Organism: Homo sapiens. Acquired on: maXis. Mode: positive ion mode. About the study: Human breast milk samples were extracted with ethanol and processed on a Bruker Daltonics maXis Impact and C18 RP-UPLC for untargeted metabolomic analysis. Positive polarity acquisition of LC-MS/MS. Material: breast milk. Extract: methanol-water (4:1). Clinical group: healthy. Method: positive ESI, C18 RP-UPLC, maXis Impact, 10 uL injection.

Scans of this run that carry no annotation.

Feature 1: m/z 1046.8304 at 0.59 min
{"peaks": [[164.063, 3], [204.085, 2], [266.065, 2], [314.009, 2], [325.105, 6], [327.117, 2], [331.952, 2], [343.118, 7], [353.094, 3], [362.095, 100], [363.098, 9], [364.098, 3], [365.104, 24], [366.102, 3], [379.066, 2], [462.524, 2], [490.084, 2], [529.606, 2], [533.154, 35], [533.652, 14], [534.154, 7], [534.197, 2], [534.661, 8], [634.997, 2], [644.593, 3], [702.717, 2], [703.231, 2], [704.221, 3]]}

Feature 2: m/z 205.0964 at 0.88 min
{"peaks": [[91.053, 22], [103.057, 8], [105.039, 7], [115.053, 45], [116.071, 6], [117.055, 16], [117.072, 9], [118.064, 100], [130.063, 13], [132.080, 36], [133.081, 10], [142.064, 30], [143.076, 26], [143.128, 7], [144.079, 59], [145.082, 15], [146.061, 71], [147.063, 18], [149.905, 6], [159.091, 7], [160.076, 15], [162.016, 6], [170.063, 11], [181.981, 6], [182.992, 5], [185.047, 5], [188.067, 8], [202.018, 5]]}

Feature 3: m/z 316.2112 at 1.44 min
{"peaks": [[98.970, 6], [99.040, 8], [105.033, 36], [133.994, 7], [145.062, 6], [149.059, 100], [150.063, 15], [159.060, 11], [163.915, 6], [167.053, 8], [172.940, 5], [188.917, 5], [196.889, 7], [216.126, 22], [217.126, 6], [219.972, 8], [228.957, 6], [241.034, 6], [270.960, 6], [276.959, 5], [285.128, 8], [290.899, 6]]}

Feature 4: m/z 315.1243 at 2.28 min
{"peaks": [[77.038, 5], [102.089, 14], [105.033, 35], [115.038, 5], [123.112, 7], [127.040, 7], [149.059, 100], [149.094, 9], [149.120, 9], [150.063, 7], [150.076, 8], [168.967, 5], [180.012, 5], [185.951, 8], [206.000, 7], [236.088, 8], [249.045, 8], [261.925, 5], [283.021, 6], [284.929, 6], [306.900, 6]]}

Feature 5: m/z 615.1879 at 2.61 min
{"peaks": [[169.143, 5], [242.126, 4], [293.178, 4], [301.074, 18], [306.970, 4], [336.910, 4], [337.105, 100], [338.106, 14], [382.954, 3], [398.172, 4], [400.877, 4], [407.887, 4], [426.013, 4], [427.052, 3], [434.254, 4], [448.883, 3], [456.836, 3], [467.926, 3], [501.967, 4], [503.050, 4], [504.908, 4], [558.177, 3], [594.899, 3]]}

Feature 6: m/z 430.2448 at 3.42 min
{"peaks": [[98.983, 6], [102.091, 11], [123.113, 19], [124.990, 6], [126.053, 12], [159.063, 10], [182.011, 7], [186.006, 7], [193.047, 7], [200.050, 6], [216.124, 100], [232.960, 6], [237.030, 8], [242.136, 8], [243.143, 6], [261.958, 6], [302.089, 7], [309.895, 7], [310.913, 7], [318.100, 8], [325.915, 7], [327.926, 7], [337.202, 8], [347.400, 8], [359.783, 7], [368.288, 7], [386.894, 7], [430.246, 9]]}

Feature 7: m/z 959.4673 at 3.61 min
{"peaks": [[183.149, 15], [184.151, 5], [189.121, 7], [211.144, 16], [212.144, 2], [252.131, 2], [286.175, 100], [287.179, 13], [288.178, 2], [302.175, 2], [385.245, 7], [386.245, 3], [729.350, 3], [788.118, 2], [826.383, 3], [830.386, 3], [831.374, 2], [858.403, 6], [858.654, 2], [858.911, 5], [859.410, 3], [863.397, 2], [898.467, 2], [912.456, 2]]}

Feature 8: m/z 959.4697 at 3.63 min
{"peaks": [[101.070, 2], [171.114, 4], [183.148, 28], [184.155, 2], [186.086, 2], [189.123, 9], [211.143, 23], [212.147, 3], [217.086, 3], [228.167, 2], [241.086, 2], [286.177, 100], [286.220, 3], [287.178, 13], [385.247, 7], [401.235, 3], [614.349, 2], [634.304, 2], [686.401, 3], [712.671, 2], [729.348, 3], [826.369, 3], [830.132, 3], [830.393, 2], [858.653, 3], [858.915, 4], [859.398, 3], [887.926, 2]]}

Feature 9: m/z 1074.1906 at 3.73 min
{"peaks": [[172.086, 4], [183.149, 21], [189.121, 6], [195.094, 3], [197.123, 5], [211.145, 25], [241.087, 4], [244.097, 8], [286.174, 100], [287.177, 14], [385.246, 8], [401.241, 4], [730.307, 3], [845.712, 5], [846.372, 4], [888.768, 4], [902.742, 5], [903.087, 3], [939.776, 7], [940.093, 5], [940.770, 4], [945.487, 3], [946.429, 6], [953.588, 4], [978.803, 3], [979.125, 4], [1011.815, 3], [1036.762, 3]]}

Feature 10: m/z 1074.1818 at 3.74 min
{"peaks": [[183.148, 15], [185.170, 3], [189.123, 6], [211.143, 26], [244.093, 5], [252.144, 5], [286.177, 100], [287.181, 7], [288.181, 4], [385.240, 8], [401.240, 4], [498.335, 3], [664.864, 3], [812.683, 4], [845.706, 7], [896.420, 4], [897.123, 3], [902.733, 5], [904.367, 3], [939.766, 3], [940.434, 4], [946.089, 5], [972.856, 4], [978.808, 6], [979.121, 5], [980.503, 3], [988.440, 5], [1011.808, 4]]}

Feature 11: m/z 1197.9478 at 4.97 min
{"peaks": [[101.070, 21], [120.078, 20], [129.102, 32], [136.076, 42], [169.132, 14], [183.149, 41], [197.129, 15], [198.122, 34], [211.145, 36], [226.118, 100], [227.126, 14], [309.158, 18], [318.142, 15], [323.172, 32], [324.231, 21], [340.159, 20], [356.191, 15], [367.230, 19], [410.237, 26], [436.253, 39], [453.242, 19], [473.238, 24], [480.326, 15], [511.291, 22], [598.310, 19], [624.367, 20], [697.368, 16], [1143.641, 21]]}

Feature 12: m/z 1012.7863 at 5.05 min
{"peaks": [[110.072, 25], [116.089, 19], [129.104, 16], [181.094, 15], [183.150, 39], [211.144, 48], [212.141, 17], [217.140, 18], [226.118, 100], [226.151, 16], [227.100, 19], [227.119, 21], [268.164, 35], [309.155, 19], [327.164, 26], [340.169, 19], [340.197, 22], [341.187, 15], [342.184, 35], [372.145, 15], [436.248, 25], [437.227, 15], [437.254, 15], [453.243, 19], [470.244, 28], [507.219, 18], [511.298, 21], [598.312, 21]]}

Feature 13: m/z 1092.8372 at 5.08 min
{"peaks": [[110.073, 21], [129.102, 17], [159.091, 18], [169.135, 18], [183.150, 49], [197.129, 26], [198.126, 23], [211.144, 60], [226.119, 100], [228.135, 18], [233.127, 27], [245.129, 21], [323.170, 30], [324.227, 18], [354.180, 24], [436.254, 29], [453.240, 29], [470.253, 17], [473.230, 17], [480.310, 27], [511.309, 22], [566.316, 16], [578.287, 26], [598.307, 20], [629.317, 16], [697.362, 20], [776.457, 22], [1059.630, 17]]}

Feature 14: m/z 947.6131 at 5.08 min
{"peaks": [[110.073, 31], [115.086, 19], [120.078, 19], [129.101, 17], [136.075, 26], [169.102, 23], [183.149, 31], [197.129, 20], [198.123, 33], [211.144, 51], [217.132, 25], [226.116, 100], [243.144, 17], [245.127, 20], [257.127, 17], [282.177, 18], [323.168, 31], [356.189, 15], [408.219, 16], [408.258, 17], [410.243, 22], [425.257, 16], [437.251, 17], [448.237, 16], [453.248, 16], [465.213, 16], [511.286, 17], [624.375, 21]]}

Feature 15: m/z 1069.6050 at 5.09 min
{"peaks": [[115.085, 17], [129.102, 17], [136.077, 29], [169.133, 37], [183.151, 44], [198.126, 25], [205.117, 18], [211.142, 36], [226.118, 100], [227.125, 15], [260.106, 15], [280.166, 17], [309.155, 19], [323.172, 48], [325.191, 15], [354.175, 24], [436.253, 32], [444.243, 19], [453.242, 21], [507.224, 16], [511.290, 32], [533.309, 19], [598.300, 27], [624.363, 17], [640.378, 34], [640.881, 22], [753.443, 25], [1060.622, 16]]}

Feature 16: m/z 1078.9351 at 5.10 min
{"peaks": [[129.102, 20], [136.075, 21], [155.117, 31], [183.148, 47], [197.127, 23], [198.127, 20], [203.123, 42], [211.145, 55], [226.117, 100], [227.121, 35], [231.115, 22], [308.193, 25], [323.171, 41], [327.167, 28], [339.204, 24], [354.171, 27], [396.222, 21], [436.254, 56], [438.310, 22], [453.248, 29], [507.227, 24], [511.283, 36], [572.332, 21], [598.299, 37], [624.364, 30], [697.372, 24], [729.401, 22], [1059.612, 22]]}

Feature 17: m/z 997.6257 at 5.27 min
{"peaks": [[86.097, 21], [120.079, 19], [169.132, 42], [183.148, 41], [198.124, 31], [207.110, 16], [211.143, 48], [226.120, 100], [227.112, 16], [233.132, 18], [245.128, 22], [294.177, 21], [295.177, 18], [298.169, 21], [310.210, 17], [323.170, 31], [354.177, 31], [365.208, 16], [366.206, 17], [410.241, 18], [426.244, 20], [436.257, 29], [453.246, 23], [519.267, 20], [552.315, 16], [598.302, 17], [624.370, 24], [862.485, 22]]}

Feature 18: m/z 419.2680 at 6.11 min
{"peaks": [[104.068, 1], [105.040, 1], [128.985, 2], [153.114, 1], [165.013, 1], [173.027, 1], [176.023, 1], [208.990, 1], [211.100, 11], [229.111, 18], [230.126, 1], [233.192, 1], [235.015, 2], [245.072, 1], [247.122, 42], [247.274, 2], [247.302, 1], [248.124, 6], [265.132, 100], [266.134, 12], [267.139, 2], [270.157, 1], [283.140, 12], [301.113, 1], [307.944, 1], [313.935, 1], [322.085, 1], [401.251, 1]]}

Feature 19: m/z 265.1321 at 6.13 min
{"peaks": [[110.973, 3], [121.026, 3], [121.098, 3], [148.001, 3], [170.999, 3], [179.079, 2], [180.989, 3], [197.033, 3], [201.080, 2], [206.981, 3], [211.099, 12], [215.019, 4], [229.110, 23], [241.081, 3], [247.120, 54], [247.182, 2], [248.095, 2], [248.125, 9], [249.087, 3], [265.132, 100]]}

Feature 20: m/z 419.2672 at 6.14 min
{"peaks": [[162.021, 5], [162.999, 5], [177.034, 4], [191.017, 6], [207.049, 6], [211.099, 11], [212.115, 6], [216.973, 4], [223.020, 4], [229.111, 35], [230.979, 5], [243.905, 5], [244.921, 4], [247.121, 58], [248.123, 9], [254.937, 6], [258.009, 5], [265.130, 100], [266.136, 17], [281.085, 4], [283.138, 18], [287.003, 5], [309.139, 6], [331.020, 5], [353.184, 5], [355.217, 5], [357.068, 5], [377.075, 8]]}

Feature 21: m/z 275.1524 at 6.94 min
{"peaks": [[102.949, 1], [107.973, 1], [108.067, 1], [110.972, 2], [146.995, 1], [149.045, 1], [153.997, 1], [157.063, 1], [191.093, 2], [197.023, 1], [203.022, 1], [219.095, 1], [221.134, 1], [222.856, 1], [223.153, 2], [225.107, 2], [233.109, 1], [234.923, 1], [235.140, 1], [239.131, 21], [240.135, 2], [240.954, 1], [241.165, 2], [256.260, 2], [257.140, 28], [258.147, 7], [259.147, 2], [275.153, 100]]}

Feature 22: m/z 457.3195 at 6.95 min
{"peaks": [[239.131, 16], [240.133, 1], [257.143, 22], [258.148, 4], [275.153, 100], [276.156, 12], [277.183, 7], [278.186, 1], [293.163, 47], [294.167, 5], [295.165, 1], [311.174, 6]]}

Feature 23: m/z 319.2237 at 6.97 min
{"peaks": [[97.993, 7], [117.078, 8], [155.974, 5], [170.951, 7], [203.030, 5], [203.091, 5], [208.066, 5], [210.992, 6], [239.128, 13], [243.130, 6], [257.146, 24], [258.149, 6], [261.135, 6], [272.959, 5], [275.153, 100], [276.156, 42], [279.142, 5], [293.162, 62], [294.163, 28], [295.170, 8], [300.207, 7], [301.129, 5], [312.186, 9], [319.219, 13]]}

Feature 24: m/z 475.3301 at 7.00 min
{"peaks": [[118.968, 2], [133.968, 2], [167.027, 3], [189.043, 2], [216.982, 2], [217.033, 2], [235.101, 2], [239.130, 13], [257.142, 16], [259.033, 2], [269.040, 3], [274.085, 2], [275.152, 100], [276.058, 2], [276.157, 7], [277.160, 5], [283.006, 3], [285.961, 2], [293.090, 2], [293.162, 45], [296.157, 2], [298.166, 7], [311.170, 6], [316.198, 2], [371.079, 2], [404.209, 2], [429.000, 2], [430.244, 2]]}

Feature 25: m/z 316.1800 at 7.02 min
{"peaks": [[84.962, 4], [105.034, 10], [106.042, 5], [110.954, 4], [134.095, 4], [135.056, 5], [149.059, 19], [149.087, 4], [150.067, 6], [159.036, 6], [166.964, 5], [172.037, 5], [177.037, 4], [179.052, 4], [201.037, 4], [215.096, 4], [235.057, 4], [239.130, 33], [240.055, 4], [243.063, 4], [255.036, 5], [257.145, 25], [275.152, 100], [276.155, 29], [283.302, 6], [286.138, 4], [293.166, 34], [311.175, 12]]}

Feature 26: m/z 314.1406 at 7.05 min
{"peaks": [[105.035, 4], [106.039, 5], [125.988, 6], [140.985, 5], [145.099, 5], [147.127, 5], [149.061, 33], [150.064, 6], [159.013, 5], [163.003, 5], [183.010, 5], [189.037, 4], [191.002, 5], [205.067, 6], [221.041, 8], [239.132, 13], [240.130, 5], [253.079, 5], [257.140, 26], [258.162, 5], [261.221, 6], [271.100, 6], [275.152, 100], [276.154, 13], [277.186, 5], [293.167, 43], [303.171, 4], [311.178, 11]]}

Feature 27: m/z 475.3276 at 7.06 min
{"peaks": [[139.076, 4], [175.023, 4], [196.103, 6], [197.064, 6], [206.976, 4], [212.982, 5], [218.911, 5], [225.905, 7], [233.043, 4], [237.113, 4], [239.133, 27], [242.143, 5], [257.144, 27], [258.143, 9], [275.153, 100], [275.306, 5], [276.159, 12], [276.195, 5], [281.031, 6], [285.139, 5], [293.166, 37], [311.175, 12], [328.087, 5], [344.093, 4], [352.040, 5], [362.961, 4], [369.138, 4], [429.270, 5]]}

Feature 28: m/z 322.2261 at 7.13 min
{"peaks": [[95.086, 8], [96.934, 5], [98.975, 4], [112.029, 20], [131.003, 22], [135.001, 4], [135.074, 4], [149.012, 38], [150.012, 15], [151.013, 4], [167.021, 32], [168.026, 8], [189.048, 4], [191.095, 4], [209.034, 5], [223.050, 58], [224.049, 5], [228.116, 7], [233.107, 7], [257.150, 5], [267.163, 15], [268.174, 4], [275.150, 4], [285.173, 42], [286.244, 4], [303.183, 100], [304.188, 8], [311.892, 4]]}

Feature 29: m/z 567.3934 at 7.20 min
{"peaks": [[157.049, 6], [167.023, 7], [187.154, 5], [235.139, 8], [236.975, 6], [263.194, 8], [265.148, 5], [267.167, 17], [276.151, 6], [283.154, 20], [285.173, 40], [301.166, 27], [302.172, 6], [303.185, 100], [304.187, 12], [311.192, 7], [321.195, 37], [323.171, 5], [325.233, 13], [329.203, 14], [339.024, 5], [340.007, 6], [341.206, 6], [359.206, 5], [376.246, 6], [433.101, 6], [463.133, 6], [567.394, 24]]}

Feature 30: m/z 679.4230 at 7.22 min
{"peaks": [[184.073, 5], [267.161, 6], [268.171, 4], [285.174, 31], [286.178, 4], [303.184, 100], [304.189, 16], [321.198, 26], [322.695, 4], [329.203, 6], [339.210, 9], [341.202, 31], [359.168, 5], [359.210, 39], [365.147, 7], [375.253, 11], [376.246, 7], [377.230, 8], [379.333, 4], [437.132, 4], [461.280, 5], [470.098, 4], [551.402, 10], [569.403, 27], [569.481, 4], [570.418, 10], [587.409, 8], [643.452, 8]]}

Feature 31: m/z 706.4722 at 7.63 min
{"peaks": [[89.062, 8], [135.004, 6], [161.078, 7], [183.041, 7], [184.072, 100], [184.141, 9], [185.091, 7], [233.980, 6], [242.948, 6], [262.934, 7], [295.062, 6], [314.982, 6], [318.947, 7], [337.207, 6], [365.092, 7], [377.272, 8], [389.106, 8], [400.816, 9], [406.874, 6], [407.130, 7], [437.920, 6], [443.931, 7], [526.283, 7], [530.025, 6], [575.107, 6], [613.451, 6], [662.461, 7], [706.470, 12]]}

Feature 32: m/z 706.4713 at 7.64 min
{"peaks": [[133.079, 4], [154.969, 4], [155.011, 4], [172.980, 6], [184.072, 100], [185.080, 18], [291.237, 4], [292.247, 4], [340.192, 4], [340.315, 4], [365.093, 4], [372.057, 4], [376.990, 4], [383.843, 4], [407.054, 4], [457.185, 5], [462.753, 4], [484.795, 4], [485.154, 4], [504.066, 4], [522.886, 5], [563.280, 4], [643.136, 5], [646.324, 4], [647.425, 4]]}

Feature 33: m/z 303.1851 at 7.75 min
{"peaks": [[81.052, 5], [113.062, 5], [116.060, 5], [165.015, 3], [174.098, 4], [231.108, 4], [233.910, 4], [245.104, 3], [251.195, 7], [252.188, 4], [256.152, 4], [267.163, 33], [285.173, 70], [286.181, 5], [291.312, 4], [303.183, 100]]}

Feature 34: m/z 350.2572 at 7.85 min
{"peaks": [[83.084, 6], [90.015, 5], [95.086, 7], [108.068, 5], [112.027, 55], [131.000, 29], [141.018, 5], [143.074, 6], [149.012, 20], [160.078, 5], [167.022, 70], [185.031, 8], [215.201, 5], [221.101, 4], [223.048, 72], [224.055, 8], [225.058, 5], [226.134, 4], [231.142, 5], [244.878, 5], [295.193, 24], [313.201, 33], [313.269, 19], [314.287, 6], [315.196, 5], [331.151, 4], [331.216, 100], [332.220, 25]]}

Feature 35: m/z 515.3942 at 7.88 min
{"peaks": [[103.025, 9], [106.040, 9], [112.028, 76], [131.000, 28], [149.011, 11], [167.024, 22], [167.078, 7], [168.030, 8], [176.985, 7], [191.015, 7], [223.048, 100], [224.051, 17], [231.141, 77], [239.995, 7], [263.238, 7], [267.011, 7], [295.202, 18], [313.199, 19], [319.264, 6], [331.214, 43], [332.222, 12], [349.224, 22], [350.259, 30], [351.258, 8], [387.244, 19], [405.257, 19], [479.193, 7], [513.298, 8]]}

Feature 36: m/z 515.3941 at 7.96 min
{"peaks": [[95.082, 8], [112.027, 33], [114.027, 9], [119.006, 8], [131.001, 18], [149.014, 10], [167.026, 12], [171.003, 8], [184.950, 11], [223.049, 90], [225.049, 13], [226.046, 9], [231.141, 65], [240.145, 11], [241.059, 11], [313.211, 26], [313.279, 25], [314.211, 11], [330.079, 9], [331.215, 100], [332.216, 11], [349.226, 23], [350.263, 53], [350.759, 21], [369.227, 10], [387.244, 35], [388.240, 12], [405.256, 24]]}

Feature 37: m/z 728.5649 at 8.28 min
{"peaks": [[115.961, 3], [143.147, 2], [149.136, 4], [152.149, 2], [158.980, 3], [184.074, 100], [198.960, 2], [214.009, 2], [263.240, 2], [294.312, 6], [307.305, 7], [337.105, 7], [337.273, 28], [338.273, 10], [339.283, 13], [345.199, 2], [355.195, 3], [392.292, 2], [393.293, 4], [416.052, 2], [446.254, 2], [455.823, 3], [501.095, 2], [514.078, 2], [565.003, 2], [645.654, 2], [716.388, 3]]}

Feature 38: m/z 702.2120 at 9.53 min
{"peaks": [[167.056, 15], [184.074, 50], [223.064, 53], [224.066, 12], [225.042, 29], [266.997, 13], [281.052, 11], [285.010, 32], [286.008, 6], [287.005, 6], [297.082, 19], [298.083, 7], [299.061, 69], [300.062, 15], [301.059, 7], [303.019, 13], [341.021, 17], [355.069, 100], [356.071, 33], [357.066, 24], [359.030, 68], [360.029, 16], [361.029, 9], [371.099, 21], [372.102, 11], [373.083, 14], [429.088, 31], [430.096, 7]]}

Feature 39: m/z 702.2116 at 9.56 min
{"peaks": [[167.057, 15], [184.074, 34], [207.031, 6], [223.063, 47], [224.063, 9], [225.042, 29], [266.999, 8], [281.054, 12], [285.009, 28], [287.003, 7], [297.082, 11], [298.080, 6], [299.061, 80], [300.061, 15], [301.062, 9], [303.019, 11], [341.016, 14], [355.071, 100], [356.070, 28], [357.068, 17], [359.028, 51], [360.028, 15], [361.034, 8], [371.099, 22], [373.090, 9], [429.090, 20], [430.089, 8], [445.121, 6]]}

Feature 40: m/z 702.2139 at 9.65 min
{"peaks": [[109.114, 4], [184.072, 100], [223.065, 22], [224.065, 5], [225.042, 10], [266.282, 9], [267.001, 7], [281.053, 12], [283.045, 4], [285.008, 16], [298.089, 6], [299.062, 29], [300.074, 6], [303.018, 7], [313.275, 4], [337.270, 4], [339.288, 13], [341.024, 8], [355.071, 32], [356.070, 10], [357.067, 9], [359.026, 19], [360.042, 6], [361.050, 4], [371.101, 8], [373.089, 6], [429.079, 9], [430.097, 10]]}

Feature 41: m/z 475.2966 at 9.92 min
{"peaks": [[95.087, 9], [103.073, 6], [155.021, 10], [156.979, 6], [171.016, 7], [197.065, 5], [229.214, 7], [251.048, 100], [252.044, 6], [253.055, 7], [255.913, 6], [307.112, 51], [308.112, 8], [350.991, 6], [363.172, 27], [398.738, 7], [435.707, 7], [460.297, 6], [473.417, 6]]}

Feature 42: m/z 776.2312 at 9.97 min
{"peaks": [[167.054, 9], [223.063, 32], [224.065, 5], [225.044, 8], [267.000, 7], [281.050, 15], [285.009, 23], [286.010, 7], [297.081, 6], [299.062, 52], [300.063, 17], [301.063, 9], [303.019, 7], [341.019, 9], [342.016, 5], [355.070, 100], [356.072, 34], [357.068, 15], [359.028, 38], [360.029, 12], [361.031, 8], [371.100, 25], [372.100, 7], [373.080, 12], [415.036, 8], [429.088, 18], [430.089, 8], [445.120, 7]]}

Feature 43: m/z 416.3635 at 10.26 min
{"peaks": [[119.086, 2], [122.072, 6], [122.095, 2], [123.080, 8], [124.086, 2], [131.084, 3], [137.059, 5], [138.068, 3], [148.974, 2], [149.096, 5], [150.034, 3], [150.068, 16], [151.075, 100], [152.080, 22], [159.119, 2], [162.064, 2], [163.072, 5], [164.119, 3], [165.100, 3], [175.079, 2], [176.084, 3], [177.092, 8], [184.120, 2], [191.107, 34], [191.150, 2], [192.108, 4], [205.127, 4], [416.366, 13]]}

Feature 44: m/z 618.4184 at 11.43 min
{"peaks": [[161.092, 43], [245.034, 32], [247.206, 48], [269.024, 31], [275.228, 42], [285.249, 27], [291.238, 31], [393.969, 64], [413.975, 33], [439.087, 27], [455.974, 28], [477.983, 56], [478.965, 30], [539.996, 100], [558.005, 37], [558.072, 28]]}
